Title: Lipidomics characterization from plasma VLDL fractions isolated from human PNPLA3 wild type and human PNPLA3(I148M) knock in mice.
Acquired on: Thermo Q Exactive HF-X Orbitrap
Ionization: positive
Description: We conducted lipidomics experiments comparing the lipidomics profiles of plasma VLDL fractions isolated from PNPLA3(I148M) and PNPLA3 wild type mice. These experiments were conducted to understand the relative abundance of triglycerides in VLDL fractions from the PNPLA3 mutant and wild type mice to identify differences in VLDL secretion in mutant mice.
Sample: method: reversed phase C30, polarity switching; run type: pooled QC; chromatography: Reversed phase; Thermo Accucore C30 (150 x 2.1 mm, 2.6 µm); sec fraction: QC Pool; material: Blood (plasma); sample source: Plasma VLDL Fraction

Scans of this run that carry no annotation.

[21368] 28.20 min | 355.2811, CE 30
masses = np.array([62.016, 69.018, 75.062, 91.057, 130.884, 211.883, 211.894, 211.905, 267.928, 355.281])
heights = np.array([1178, 1286, 1316, 1411, 1136, 1369, 9999, 2003, 1390, 4936])

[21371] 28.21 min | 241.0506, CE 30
masses = np.array([62.940, 64.083, 104.990, 109.137, 177.008, 241.051])
heights = np.array([3532, 4228, 3684, 3659, 9999, 8241])

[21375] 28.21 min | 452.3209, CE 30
masses = np.array([89.060, 136.099, 155.070, 241.291, 270.789, 340.291])
heights = np.array([9999, 4052, 6132, 4577, 4931, 4514])

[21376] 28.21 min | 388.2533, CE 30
masses = np.array([89.060, 110.954, 117.078, 120.880, 161.091, 200.076, 201.984, 214.083, 214.093, 292.699])
heights = np.array([3718, 1645, 2236, 2265, 1970, 1857, 1767, 9999, 1848, 2088])

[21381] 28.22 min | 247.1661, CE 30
masses = np.array([61.565, 64.978, 72.581, 90.854, 124.087, 210.421])
heights = np.array([616, 1067, 613, 575, 9999, 9579])

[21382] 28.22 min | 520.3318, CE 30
masses = np.array([59.940, 89.060, 114.061, 212.112, 212.123, 227.848, 302.995, 355.263, 486.741])
heights = np.array([1102, 1598, 1109, 1686, 9999, 1180, 1355, 1322, 1379])

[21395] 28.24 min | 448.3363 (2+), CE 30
masses = np.array([89.060, 100.930, 133.086, 176.491, 214.302, 214.314, 302.561, 432.417, 600.628, 882.634])
heights = np.array([4834, 3193, 3701, 3222, 9999, 6235, 6137, 3291, 3828, 3276])

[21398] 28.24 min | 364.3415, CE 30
masses = np.array([95.093, 96.921, 108.137, 140.835, 151.018, 205.193, 313.832])
heights = np.array([9164, 9486, 9999, 8163, 7983, 8651, 9101])

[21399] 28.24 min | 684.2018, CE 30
masses = np.array([73.190, 102.450, 109.565, 164.996, 203.552, 211.489, 214.562, 222.459, 302.549, 519.133])
heights = np.array([2593, 2951, 2612, 2629, 2700, 2846, 9999, 2534, 3381, 2939])

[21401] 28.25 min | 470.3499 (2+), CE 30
masses = np.array([89.060, 115.692, 119.201, 133.086, 214.305, 275.124, 302.553, 364.816, 600.709, 845.363])
heights = np.array([2323, 2232, 2394, 3996, 9999, 2187, 2558, 2278, 2373, 2302])

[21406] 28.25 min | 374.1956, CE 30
masses = np.array([77.063, 80.077, 109.915, 123.960, 152.968, 153.863, 161.869, 216.755, 314.711])
heights = np.array([8163, 7846, 9999, 9687, 7284, 6747, 8759, 7514, 8651])

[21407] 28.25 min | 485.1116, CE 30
masses = np.array([51.303, 84.270, 89.060, 98.055, 114.417, 138.915, 214.299, 214.311, 225.550, 302.566])
heights = np.array([2132, 2075, 3217, 2384, 2212, 2084, 3498, 9999, 2080, 2990])

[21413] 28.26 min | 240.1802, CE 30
masses = np.array([78.886, 91.971, 111.853, 118.855, 141.957, 161.843])
heights = np.array([9184, 9135, 7861, 9999, 9477, 9945])

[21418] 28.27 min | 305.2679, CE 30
masses = np.array([57.070, 89.060, 161.853, 183.178, 201.205, 213.256])
heights = np.array([2080, 3974, 1554, 1470, 1540, 9999])

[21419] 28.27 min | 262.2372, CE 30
masses = np.array([90.977, 92.857, 214.216, 262.237])
heights = np.array([6562, 3252, 3925, 9999])

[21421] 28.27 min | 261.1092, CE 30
masses = np.array([62.982, 90.004, 98.108, 213.786, 252.054, 261.109])
heights = np.array([420, 454, 355, 1816, 410, 9999])

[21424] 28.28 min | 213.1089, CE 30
masses = np.array([64.001, 64.900, 78.913, 116.062, 144.055, 162.992, 197.915, 213.111])
heights = np.array([3779, 3586, 3322, 3174, 3523, 6054, 3776, 9999])

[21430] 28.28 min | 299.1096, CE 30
masses = np.array([80.968, 84.937, 121.958, 161.840, 212.239, 212.249, 299.110])
heights = np.array([1404, 1816, 1597, 1667, 1443, 9999, 2070])

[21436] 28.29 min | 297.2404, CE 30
masses = np.array([59.901, 75.986, 93.045, 93.074, 265.197])
heights = np.array([9301, 8134, 8539, 8285, 9999])

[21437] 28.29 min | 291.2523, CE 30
masses = np.array([51.919, 72.102, 81.092, 89.060, 108.121, 109.937, 160.823, 169.190, 176.226, 182.147])
heights = np.array([5024, 4932, 5254, 9999, 5724, 4922, 6686, 5212, 5332, 5537])

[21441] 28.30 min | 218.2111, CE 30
masses = np.array([51.937, 63.991, 70.061, 103.045, 158.852, 161.833, 181.908, 213.790, 218.211])
heights = np.array([1167, 1129, 1284, 1166, 1183, 1395, 1131, 7240, 9999])

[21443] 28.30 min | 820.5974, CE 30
masses = np.array([65.897, 89.060, 133.086, 177.097, 294.365, 457.081, 578.652, 628.632])
heights = np.array([2673, 9999, 6279, 2729, 2527, 2942, 2727, 2741])

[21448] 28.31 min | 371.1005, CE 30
masses = np.array([72.069, 73.047, 84.102, 89.060, 91.058, 198.021, 210.265, 285.009])
heights = np.array([2187, 4260, 1998, 3313, 3088, 2201, 9999, 3859])

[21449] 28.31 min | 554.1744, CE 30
masses = np.array([56.996, 100.905, 210.241, 285.053, 290.078, 306.873, 430.855, 521.214, 536.179])
heights = np.array([9999, 9159, 7704, 8881, 7924, 8734, 8891, 8539, 8754])

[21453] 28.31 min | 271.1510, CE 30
masses = np.array([59.041, 74.896, 123.152, 137.050, 138.849, 219.125, 271.151])
heights = np.array([1182, 1201, 1426, 1300, 1241, 1428, 9999])

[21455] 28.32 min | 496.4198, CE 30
masses = np.array([89.060, 133.086, 142.004, 148.195, 171.040, 274.047, 298.705, 409.444, 436.418])
heights = np.array([9999, 9433, 5004, 4877, 4953, 5097, 5126, 6542, 5419])

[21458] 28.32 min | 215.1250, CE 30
masses = np.array([99.042, 124.108, 153.882, 215.125])
heights = np.array([976, 1004, 962, 9999])

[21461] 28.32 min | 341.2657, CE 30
masses = np.array([158.855, 181.122, 243.233, 341.265])
heights = np.array([3654, 2998, 3198, 9999])

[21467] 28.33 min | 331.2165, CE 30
masses = np.array([78.028, 101.140, 111.054, 115.928, 129.898, 202.061, 331.216])
heights = np.array([1001, 1230, 1064, 1132, 1034, 1177, 9999])

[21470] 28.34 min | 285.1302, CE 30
masses = np.array([76.891, 110.090, 131.146, 205.016, 212.040, 212.053, 232.104, 232.916, 243.083, 285.131])
heights = np.array([1391, 1484, 1554, 1483, 2290, 9999, 1374, 1248, 1909, 2101])
